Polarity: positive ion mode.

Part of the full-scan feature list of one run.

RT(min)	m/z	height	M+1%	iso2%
0.07	241.976	3.8e3	-	-
0.08	220.026	6.3e3	-	-
0.11	271.916	3.7e3	-	-
0.12	274.965	3.6e3	-	-
0.13	279.092	7.1e3	-	-
0.14	237.077	4.4e3	-	-
0.16	279.096	7.4e3	-	-
0.16	126.990	4.8e3	-	-
0.16	239.966	4.3e3	-	-
0.17	216.086	3.4e3	-	-
0.20	232.930	6.8e3	-	-
0.20	279.092	6.8e3	-	-
0.21	145.001	4.1e3	-	-
0.22	231.907	5.5e3	-	-
0.22	274.968	4.1e3	-	-
0.23	145.006	3.9e3	-	-
0.24	232.927	6.9e3	-	-
0.24	255.010	3.8e3	-	-
0.25	184.003	6.2e3	-	-
0.25	145.000	4.2e3	-	-
0.26	271.916	4.2e3	-	-
0.26	307.907	3.9e3	-	-
0.26	241.979	3.7e3	-	-
0.26	255.013	3.4e3	-	-
0.27	272.936	5.6e3	-	-
0.27	98.960	4.4e3	-	-
0.27	325.918	3.5e3	-	-
0.27	295.120	9.6e3	12	60
0.27	220.023	7.1e3	-	-
0.27	177.950	6.3e3	-	-
0.27	305.149	6.0e3	-	-
0.29	208.086	8.5e3	-	-
0.29	210.086	3.9e3	-	-
0.30	257.979	2.4e4	-	-
0.30	126.997	9.6e3	-	-
0.30	168.025	9.6e3	-	-
0.30	274.965	8.3e3	-	-
0.30	204.045	6.4e3	-	-
0.30	186.036	5.8e3	-	-
0.30	282.064	3.8e3	-	-
0.31	225.988	2.8e4	-	-
0.31	169.045	2.4e4	20	-
0.31	301.039	2.3e4	-	-
0.31	239.966	2.2e4	28	-
0.31	198.940	2.0e4	19	-
0.31	146.028	1.9e4	-	-
0.31	255.942	1.8e4	-	-
0.31	245.234	1.8e4	-	-
0.31	323.093	1.1e4	-	-
0.31	168.565	8.9e3	-	-
0.31	216.950	8.8e3	18	-
0.31	341.104	8.4e3	-	-
0.31	300.075	8.1e3	-	-
0.31	145.006	7.8e3	-	-
0.31	73.531	7.5e3	-	-
0.31	200.973	7.4e3	-	-
0.31	303.035	7.2e3	-	-
0.31	83.014	4.6e3	-	-
0.31	82.537	4.1e3	-	-
0.31	239.969	2.3e4	26	-
0.31	109.075	1.4e4	-	-
0.31	126.101	9.8e3	-	-
0.31	262.140	5.9e3	-	-
0.31	95.058	5.5e3	-	-
0.32	84.080	2.0e4	-	-
0.32	298.188	4.5e3	-	-
0.32	185.114	3.8e3	-	-
0.32	191.077	2.3e4	-	-
0.32	624.931	4.2e3	-	-
0.32	139.915	4.0e3	-	-
0.33	343.027	2.0e4	-	-
0.33	472.822	1.4e4	16	35
0.33	376.975	1.1e4	-	-
0.33	338.846	1.1e4	-	-
0.33	388.858	7.7e3	-	-
0.33	562.968	7.4e3	-	-
0.33	404.834	6.0e3	-	-
0.33	662.902	5.5e3	-	-
0.33	678.879	4.9e3	-	-
0.33	200.041	3.9e3	-	-
0.33	216.014	2.7e4	-	-
0.33	428.824	2.6e4	-	-
0.33	124.922	2.5e4	-	-
0.33	444.798	2.3e4	-	-
0.33	528.759	2.3e4	-	-
0.33	662.738	2.3e4	-	-
0.33	594.750	1.9e4	-	-
0.33	394.877	1.9e4	-	-
0.33	390.951	1.9e4	-	-
0.33	730.723	1.6e4	-	-
0.33	171.148	1.4e4	-	-
0.33	192.911	1.2e4	-	-
0.33	814.686	1.2e4	-	-
0.33	260.899	1.1e4	-	-
0.33	233.987	6.7e3	-	-
0.33	319.020	5.4e3	-	-
0.33	106.950	3.8e3	-	-
0.34	257.893	1.8e4	-	-
0.34	197.101	3.9e3	-	-
0.34	196.877	2.7e4	-	-
0.34	213.074	2.0e4	-	-
0.34	217.937	1.6e4	-	-
0.34	202.936	8.1e3	-	-
0.35	250.093	2.1e4	-	-
0.35	380.911	2.1e4	-	-
0.35	169.985	1.8e4	-	-
0.35	369.026	1.5e4	-	-
0.35	468.891	1.1e4	-	-
0.35	187.957	3.8e3	-	-
0.35	110.071	2.7e4	-	-
0.35	350.930	2.6e4	-	-
0.35	658.905	2.4e4	-	-
0.35	513.904	1.9e4	-	-
0.35	457.974	1.6e4	-	-
0.35	374.098	1.3e4	-	-
0.35	660.901	1.1e4	-	-
0.35	367.141	1.0e4	-	-
0.35	246.180	8.0e3	-	-
0.35	620.945	7.3e3	-	-
0.35	886.953	7.1e3	-	-
0.35	336.951	7.1e3	-	-
0.35	286.044	6.8e3	-	-
0.35	333.179	6.8e3	-	-
0.35	483.949	6.1e3	-	-
0.35	475.943	5.5e3	-	-
0.35	301.185	5.2e3	-	-
0.35	157.108	4.7e3	-	-
0.35	499.925	4.7e3	-	-
0.35	179.981	4.1e3	-	-
0.35	892.961	3.7e3	-	-
0.35	459.967	3.5e3	-	-
0.36	259.114	2.7e4	-	-
0.36	523.050	2.3e4	-	-
0.36	473.945	2.0e4	-	-
0.36	430.009	1.8e4	-	-
0.36	310.975	1.6e4	-	-
0.36	398.032	1.5e4	-	-
0.36	813.035	1.5e4	-	-
0.36	541.025	1.4e4	-	-
0.36	288.986	1.4e4	-	-
0.36	163.974	1.3e4	-	-
0.36	326.949	1.2e4	-	-
0.36	420.017	1.2e4	-	-
0.36	124.999	1.2e4	-	-
0.36	489.917	9.1e3	-	-
0.36	373.031	7.4e3	-	-
0.36	453.961	6.4e3	-	-
0.36	576.997	5.8e3	-	-
0.36	598.961	5.1e3	-	-
0.36	835.023	4.8e3	-	-
0.36	442.008	4.8e3	-	-
0.36	326.037	4.2e3	-	-
0.36	142.026	4.1e3	-	-
0.36	306.995	3.5e3	-	-
0.36	404.217	3.5e3	-	-
0.36	511.100	2.3e4	16	-
0.36	362.013	1.3e4	-	-
0.36	103.038	1.0e4	-	-
0.36	159.075	7.7e3	-	-
0.36	377.975	6.4e3	-	-
0.36	335.074	5.8e3	-	-
0.36	315.003	5.2e3	-	-
0.36	402.966	4.2e3	-	-
0.37	283.020	1.9e4	-	-
0.37	255.065	1.8e4	-	-
0.37	219.047	1.3e4	-	-
0.37	293.020	7.0e3	-	-
0.37	320.977	6.6e3	-	-
0.37	262.103	6.4e3	-	-
0.37	446.900	4.1e3	-	-
0.37	477.973	4.0e3	-	-
0.37	549.048	3.8e3	-	-
0.37	108.010	3.5e3	-	-
0.37	565.028	3.3e3	-	-
0.37	214.091	2.2e4	-	-
0.37	129.065	1.2e4	-	-
0.37	114.065	1.1e4	-	-
0.37	300.060	7.1e3	-	-
0.37	359.924	6.0e3	-	-
0.37	652.233	5.1e3	-	-
0.37	321.896	4.9e3	-	-
0.37	235.093	4.8e3	-	-
0.37	646.204	4.0e3	-	-
0.37	80.972	3.8e3	-	-
0.37	746.218	3.7e3	-	-
0.38	543.378	1.4e4	-	-
0.38	332.097	1.1e4	-	-
0.38	487.031	7.6e3	-	-
0.38	668.144	7.3e3	-	-
0.38	171.148	6.4e3	-	-
0.38	503.003	6.2e3	-	-
0.38	352.064	4.7e3	-	-
0.38	260.053	4.5e3	-	-
0.38	663.096	4.3e3	-	-
0.38	628.023	4.3e3	-	-
0.38	590.062	4.1e3	-	-
0.38	684.008	3.9e3	-	-
0.38	584.165	3.6e3	-	-
0.38	524.979	3.4e3	-	-
0.38	288.246	1.3e4	-	-
